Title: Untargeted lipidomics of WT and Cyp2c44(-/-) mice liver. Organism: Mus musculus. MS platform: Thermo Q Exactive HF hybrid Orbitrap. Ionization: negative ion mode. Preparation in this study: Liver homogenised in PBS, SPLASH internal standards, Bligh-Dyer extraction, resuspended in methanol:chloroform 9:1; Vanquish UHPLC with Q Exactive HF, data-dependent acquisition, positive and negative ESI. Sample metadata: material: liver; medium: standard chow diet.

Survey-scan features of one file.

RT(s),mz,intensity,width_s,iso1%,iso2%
97,227.1292,4.2e5,23,-,-
97,509.2238,4.1e5,12,-,-
97,283.1555,4.1e5,18,-,-
97,537.2918,3.9e5,18,-,-
97,395.1483,3.2e5,13,-,-
97,437.1591,2.6e5,16,-,-
97,665.3394,2.4e5,16,-,-
98,537.2557,5.5e5,20,-,-
98,409.1639,5.4e5,10,-,-
98,595.2975,3.8e5,16,-,-
98,619.3334,3.7e5,26,-,-
98,577.3234,3.3e5,25,-,-
98,407.1481,2.9e5,13,-,-
98,397.1642,2.6e5,7,-,-
98,520.2852,1.9e5,16,-,-
99,223.0979,1.2e6,7,-,-
99,521.2610,1.1e6,18,-,-
99,359.2083,7.6e5,16,-,-
99,551.3079,5.0e5,24,-,-
99,455.2292,4.4e5,24,-,-
99,347.2078,4.3e5,14,-,-
100,399.2033,9.5e5,23,-,-
100,535.2769,8.6e5,21,-,-
100,443.2294,8.2e5,26,25,-
100,389.1980,7.4e5,4,-,-
100,579.3025,6.8e5,19,28,-
100,509.2605,5.4e5,23,-,-
100,549.2912,5.3e5,24,-,-
100,501.2704,5.1e5,26,-,-
100,457.2452,4.9e5,32,-,-
100,461.2766,3.9e5,16,-,-
100,467.2069,3.8e5,11,-,-
100,427.2344,3.7e5,33,-,-
100,361.2239,3.6e5,18,-,-
100,215.1291,3.6e5,9,-,-
100,493.3016,3.1e5,6,-,-
100,501.1608,2.7e5,4,-,-
100,437.2182,2.6e5,16,-,-
100,549.3281,2.5e5,12,-,-
100,367.1770,2.4e5,16,-,-
100,446.2488,2.2e5,6,-,-
100,561.3283,2.0e5,27,-,-
100,677.3753,1.7e5,16,-,-
101,489.2708,1.1e6,21,23,-
101,517.2656,9.6e5,24,-,-
101,515.2681,8.1e5,6,-,-
101,563.3075,7.8e5,19,29,-
101,543.2628,7.8e5,6,-,-
101,211.0979,5.6e5,19,-,-
101,417.2502,4.9e5,21,-,-
101,285.1712,4.3e5,9,-,-
101,411.2033,4.3e5,24,-,-
101,567.3019,4.2e5,21,-,-
101,565.2861,4.0e5,20,-,-
101,593.3186,4.0e5,20,-,-
101,369.1926,3.9e5,25,-,-
101,471.2606,3.8e5,33,-,-
101,637.3447,3.6e5,16,-,-
101,381.1927,3.5e5,15,-,-
101,255.1606,3.5e5,13,-,-
101,419.2656,3.4e5,11,-,-
101,531.2983,3.4e5,5,-,-
101,287.1870,3.2e5,7,-,-
101,453.2134,3.2e5,18,-,-
101,542.2666,3.1e5,5,-,-
101,623.3291,2.9e5,18,-,-
101,297.1717,2.9e5,23,-,-
101,425.2190,2.8e5,22,-,-
101,469.2442,2.7e5,29,-,-
101,517.3005,2.7e5,25,-,-
101,525.2508,2.5e5,7,-,-
101,453.1915,2.3e5,16,-,-
101,405.2504,2.3e5,7,-,-
101,651.3236,2.2e5,17,-,-
101,599.3063,1.9e5,24,-,-
103,465.1983,6.9e5,6,-,-
103,503.2859,4.7e5,25,-,-
103,459.2609,4.5e5,30,-,-
103,239.1292,4.3e5,20,-,-
103,457.2258,3.4e5,5,-,-
103,609.3495,3.0e5,14,-,-
103,365.1978,2.6e5,19,-,-
103,393.1688,2.5e5,10,-,-
103,519.3165,1.9e5,14,-,-
103,235.9266,1.9e5,43,-,-
104,329.2342,1.1e6,5,-,-
104,313.1205,8.8e5,7,-,-
104,401.2188,7.9e5,22,-,-
104,241.1449,6.7e5,7,-,-
104,403.2344,5.6e5,20,-,-
104,315.1819,5.5e5,21,-,-
104,547.3127,4.5e5,22,-,-
104,621.3490,3.2e5,22,-,-
104,363.2399,3.0e5,8,-,-
104,693.3713,2.3e5,16,-,-
104,329.1980,2.2e5,26,-,-
104,578.2866,1.8e5,23,-,-
104,479.1713,1.5e5,6,-,-
105,423.2030,4.4e5,18,-,-
105,475.2915,3.1e5,13,-,-
105,345.2290,2.8e5,9,-,-
105,506.2252,1.6e5,15,-,-
105,464.1778,1.6e5,5,-,-
106,331.1926,1.0e6,5,-,-
106,413.2189,9.3e5,20,23,-
106,323.1510,5.5e5,8,-,-
106,343.2134,5.4e5,26,-,-
106,341.1978,5.1e5,28,-,-
106,381.1333,4.8e5,6,-,-
106,399.2202,4.7e5,5,-,-
106,408.1520,4.1e5,5,-,-
106,439.1754,3.6e5,10,-,-
106,383.2087,3.5e5,20,-,-
106,527.2678,3.5e5,14,-,-
106,466.1933,3.0e5,10,-,-
106,557.2955,2.7e5,24,-,-
106,457.2626,2.3e5,5,-,-
106,231.9320,2.3e5,25,-,-
106,451.2122,2.2e5,13,-,-
106,481.1857,2.0e5,10,-,-
106,480.2090,1.7e5,14,-,-
106,209.1187,1.6e5,20,-,-
106,536.2363,1.6e5,15,-,-
106,214.9695,1.5e5,21,-,-
106,681.3713,1.4e5,7,-,-
107,253.1449,5.4e5,9,-,-
107,473.2759,4.1e5,23,-,-
107,221.1188,2.0e5,35,-,-
107,492.2096,2.0e5,18,-,-
107,538.2535,1.9e5,24,-,-
107,508.2048,1.8e5,7,-,-
108,335.1275,5.6e5,7,-,-
108,327.1823,3.5e5,18,-,-
108,323.1873,2.6e5,12,-,-
108,465.1909,2.2e5,12,-,-
108,245.1397,2.2e5,5,-,-
108,498.2207,1.9e5,8,-,-
109,299.1873,1.2e6,6,-,-
109,337.1672,2.5e5,11,-,-
109,482.2251,2.2e5,11,-,-
111,329.2344,1.2e6,8,20,-
111,325.2030,6.5e5,13,22,-
111,455.2072,2.5e5,8,-,-
111,524.2366,2.0e5,11,-,-
111,508.2406,1.4e5,11,-,-
111,596.2954,1.3e5,19,-,-
112,499.3081,1.5e6,6,27,-
112,415.2158,4.7e5,6,-,-
112,531.2985,3.1e5,12,32,-
112,493.1879,2.8e5,5,-,-
112,581.2784,1.4e5,5,-,-
112,556.2632,1.4e5,7,-,-
112,405.1913,1.3e5,7,-,-
112,472.2623,1.3e5,5,-,-
112,243.0878,9.8e4,8,-,-
113,473.2577,4.2e5,5,-,-
113,267.1607,1.5e5,13,-,-
113,478.2294,1.2e5,6,-,-
114,311.1876,4.8e5,6,-,-
114,513.2488,1.6e5,5,-,-
115,439.2346,6.4e5,6,-,-
115,269.1763,4.9e5,18,-,-
115,533.2969,2.6e5,12,-,-
115,275.1506,1.9e5,11,-,-
115,490.2300,9.8e4,5,-,-
117,272.9595,1.1e6,28,27,26
117,271.1920,5.3e5,12,-,-
117,313.2033,4.1e5,10,-,-
117,213.1501,2.9e5,8,-,-
117,553.2483,2.1e5,5,-,-
117,386.9405,1.5e5,23,-,-
117,337.2033,1.2e5,6,-,-
117,546.2983,9.9e4,7,-,-
118,369.1565,1.3e6,5,-,-
118,501.3244,8.9e5,10,35,-
118,349.2033,3.5e5,16,-,-
118,226.9666,2.7e5,59,-,-
118,363.1947,2.5e5,5,-,-
118,251.1293,1.2e5,8,-,-
119,373.2240,5.6e5,8,-,-
119,447.1892,4.6e5,7,-,-
119,207.1031,2.2e5,8,-,-
119,395.2082,1.9e5,22,-,-
119,377.1379,1.9e5,11,-,-
119,476.2498,1.7e5,8,-,-
119,437.1596,1.5e5,7,-,-
119,477.3073,1.5e5,7,-,-
119,449.1954,1.3e5,13,-,-
120,285.2079,7.7e5,5,-,-
120,423.2035,5.5e5,6,-,-
120,339.2186,3.2e5,10,-,-
120,351.1827,2.3e5,6,-,-
120,301.2032,2.3e5,7,-,-
120,558.3010,1.6e5,11,-,-
120,279.1246,1.6e5,5,-,-
120,645.3505,1.2e5,7,-,-
120,520.2776,9.6e4,11,-,-
121,453.2868,1.3e6,5,-,-
121,311.2240,1.3e6,6,22,-
121,377.2343,1.3e6,6,28,-
121,437.2918,1.2e6,7,-,-
121,391.2137,1.1e6,6,25,-
121,359.2240,1.1e6,5,-,-
121,341.1616,1.1e6,7,18,-
121,517.3181,1.0e6,4,-,-
121,309.1720,9.7e5,5,18,-
121,353.2345,9.4e5,5,-,-
121,341.2343,8.5e5,5,-,-
121,375.2187,7.6e5,8,20,-
121,367.2137,7.6e5,5,-,-
121,311.1513,7.5e5,5,-,-
121,385.2608,7.2e5,5,-,-
121,297.2081,6.9e5,5,-,-
121,357.2294,6.7e5,5,-,-
121,443.2661,6.6e5,5,-,-
121,373.2032,6.4e5,5,-,-
121,413.2557,6.4e5,5,-,-
121,281.1766,6.3e5,5,-,-
121,397.2242,6.3e5,6,-,-
121,295.1561,6.0e5,5,-,-
121,309.2083,5.9e5,5,-,-
121,399.2398,5.7e5,22,-,-
121,323.1875,5.6e5,5,-,-
121,397.2605,5.3e5,5,-,-
121,540.2733,5.3e5,6,-,-
121,383.2451,5.1e5,10,-,-
121,429.2498,5.1e5,35,-,-
121,451.1754,5.0e5,6,-,-
121,457.2819,5.0e5,6,-,-
121,313.2396,5.0e5,6,-,-
121,379.2503,4.9e5,5,-,-
121,351.2189,4.9e5,6,-,-
121,325.1669,4.7e5,8,-,-
121,537.2555,4.7e5,6,-,-
121,295.1924,4.5e5,5,-,-
121,369.2294,4.5e5,7,-,-
121,385.2244,4.3e5,26,-,-
121,355.2502,4.3e5,5,-,-
121,478.1939,4.2e5,5,-,-
121,355.2138,4.2e5,10,-,-
121,399.2763,4.1e5,5,-,-
121,339.1824,4.1e5,6,-,-
121,441.2867,4.1e5,5,-,-
121,427.2710,4.0e5,5,-,-
121,431.2661,4.0e5,6,-,-
121,343.2501,3.8e5,6,-,-
121,485.2757,3.8e5,25,-,-
121,487.2919,3.7e5,11,-,-
121,415.2714,3.7e5,5,-,-
121,471.2971,3.7e5,5,-,-
121,455.2659,3.7e5,6,-,-
121,469.2812,3.7e5,6,-,-
121,513.3069,3.4e5,5,-,-
121,527.3233,3.4e5,5,-,-
121,529.3016,3.4e5,25,-,-
121,371.2450,3.3e5,10,-,-
121,628.3253,3.2e5,7,-,-
121,401.2557,3.2e5,8,-,-
121,411.2399,3.2e5,7,-,-
121,501.3070,3.2e5,4,-,-
121,441.2501,3.0e5,25,-,-
121,439.2708,2.9e5,6,-,-
121,381.2294,2.8e5,16,-,-
121,425.2557,2.8e5,13,-,-
121,541.2999,2.8e5,6,-,-
121,527.2864,2.8e5,25,-,-
121,257.1763,2.8e5,6,-,-
121,443.3025,2.8e5,4,-,-
121,603.3392,2.7e5,25,-,-
121,601.3239,2.7e5,20,-,-
121,333.2084,2.6e5,5,-,-
121,543.3182,2.6e5,6,-,-
121,515.3230,2.6e5,6,-,-
121,483.2964,2.5e5,5,-,-
121,291.1610,2.5e5,6,-,-
121,483.2597,2.5e5,22,-,-
121,575.3445,2.5e5,8,-,-
121,459.2978,2.5e5,7,-,-
121,425.1443,2.4e5,4,-,-
121,511.2908,2.4e5,6,-,-
121,531.3181,2.4e5,24,-,-
121,571.3113,2.4e5,6,-,-
121,453.2498,2.3e5,6,-,-
121,573.3279,2.3e5,19,-,-
121,353.1983,2.3e5,17,-,-
121,455.1548,2.2e5,12,-,-
121,395.2448,2.2e5,7,-,-
121,585.3280,2.2e5,7,-,-
121,387.2400,2.2e5,22,-,-
121,247.1344,2.1e5,8,-,-
121,587.3438,2.1e5,7,-,-
121,557.3332,2.1e5,4,-,-
121,555.3161,2.0e5,8,-,-
121,499.2917,2.0e5,8,-,-
121,435.1800,2.0e5,14,-,-
121,511.2544,2.0e5,21,-,-
121,497.2756,2.0e5,13,-,-
121,615.3384,2.0e5,13,-,-
121,409.1487,1.9e5,6,-,-
121,287.2236,1.9e5,5,-,-
121,617.3535,1.9e5,12,-,-
121,497.3124,1.9e5,5,-,-
121,583.3101,1.9e5,7,-,-
121,411.2763,1.8e5,5,-,-
121,555.2785,1.8e5,21,-,-
121,453.1734,1.8e5,11,-,-
121,673.3451,1.8e5,17,-,-
121,439.1597,1.7e5,10,-,-
121,445.2817,1.7e5,8,-,-
121,657.3502,1.7e5,7,-,-
121,423.2395,1.7e5,7,-,-
121,545.3342,1.6e5,8,-,-
121,596.3224,1.6e5,5,-,-
121,467.2648,1.6e5,8,-,-
121,404.1567,1.5e5,10,-,-
121,589.3615,1.5e5,10,-,-
121,504.2834,1.5e5,8,-,-
121,227.1659,1.5e5,5,-,-
121,407.1488,1.4e5,10,-,-
121,613.3215,1.4e5,11,-,-
121,307.1564,1.4e5,10,-,-
121,287.1872,1.4e5,13,-,-
121,689.3762,1.4e5,11,-,-
121,211.1345,1.4e5,46,-,-
121,525.2709,1.4e5,10,-,-
121,659.3656,1.3e5,14,-,-
121,539.2848,1.3e5,5,-,-
121,333.1936,1.3e5,5,-,-
121,289.1665,1.2e5,10,-,-
121,460.2569,1.2e5,6,-,-
121,502.2722,1.1e5,10,-,-
123,283.1923,1.2e6,7,17,-
123,335.2240,3.6e5,6,-,-
123,265.1485,1.4e5,5,-,-
124,223.1345,6.2e5,19,14,-
125,206.9732,1.2e5,48,-,-
125,340.9474,1.2e5,40,-,-
129,215.8690,3.3e5,15,-,-
129,265.8515,2.5e5,14,-,-
129,217.8661,2.2e5,15,-,-
129,289.9500,1.1e5,19,-,-
130,259.8166,7.4e5,14,-,-
130,205.8403,6.8e5,13,-,-
130,207.8373,6.7e5,13,-,-
130,219.8460,3.5e5,15,-,-
130,221.8430,2.3e5,15,-,-
130,209.8344,2.1e5,13,-,-
130,267.8485,1.6e5,15,-,-
130,256.8226,1.5e5,14,-,-
130,315.8344,1.2e5,14,-,-
130,262.9306,1.2e5,15,-,-
130,201.8026,9.9e4,13,-,-
131,258.8194,1.6e5,14,-,-
131,253.8275,1.5e5,13,-,-
134,207.1396,3.7e5,16,-,-
134,301.1304,3.3e5,17,17,-
134,400.1571,1.2e5,66,-,-
135,377.1735,1.2e5,13,-,-
140,498.9315,1.8e5,8,-,-
144,655.1489,1.1e5,13,29,-
146,341.2343,6.7e5,20,21,-
148,367.2500,2.1e5,24,21,-
148,540.2734,9.9e4,18,-,-
149,271.0750,3.6e5,15,-,-
149,515.3024,1.2e5,12,-,-
150,460.1835,1.0e5,10,-,-
151,381.2658,9.9e4,44,-,-
151,263.1658,9.5e4,13,-,-
153,311.2241,1.1e6,34,20,-
153,431.1844,4.1e5,11,23,-
153,421.2242,2.1e5,13,22,-
153,443.1933,1.9e5,12,23,-
153,353.1619,1.7e5,14,-,-
153,385.1516,1.6e5,12,20,-
153,411.1946,1.1e5,11,-,-
153,557.1699,1.1e5,12,42,-
153,273.0719,1.1e5,15,-,-
154,249.1502,1.8e5,11,-,-
156,384.1257,1.0e5,10,-,-
158,400.1205,2.5e5,11,23,-
158,355.1232,1.6e5,11,-,-
159,255.1972,6.5e5,11,17,-
159,459.2247,2.2e5,14,22,-
159,517.3180,1.2e5,16,36,-
160,327.2189,9.0e5,15,19,-
160,413.1826,4.3e5,11,22,-
160,291.1975,1.1e5,21,-,-
163,481.1700,9.2e4,10,-,-
164,355.2503,2.3e5,19,24,-
165,373.1430,6.9e5,10,24,31
165,359.2240,5.7e5,23,25,-
165,303.1978,2.3e5,21,19,-
165,324.2014,1.9e5,10,-,-
165,363.1143,1.4e5,10,-,-
165,273.0905,1.3e5,11,-,-
166,441.1304,2.6e5,10,23,29
166,425.1442,1.4e5,12,-,-
166,391.2137,1.2e5,14,25,-
166,475.2327,9.2e4,12,-,-
171,337.2398,4.7e5,13,22,-
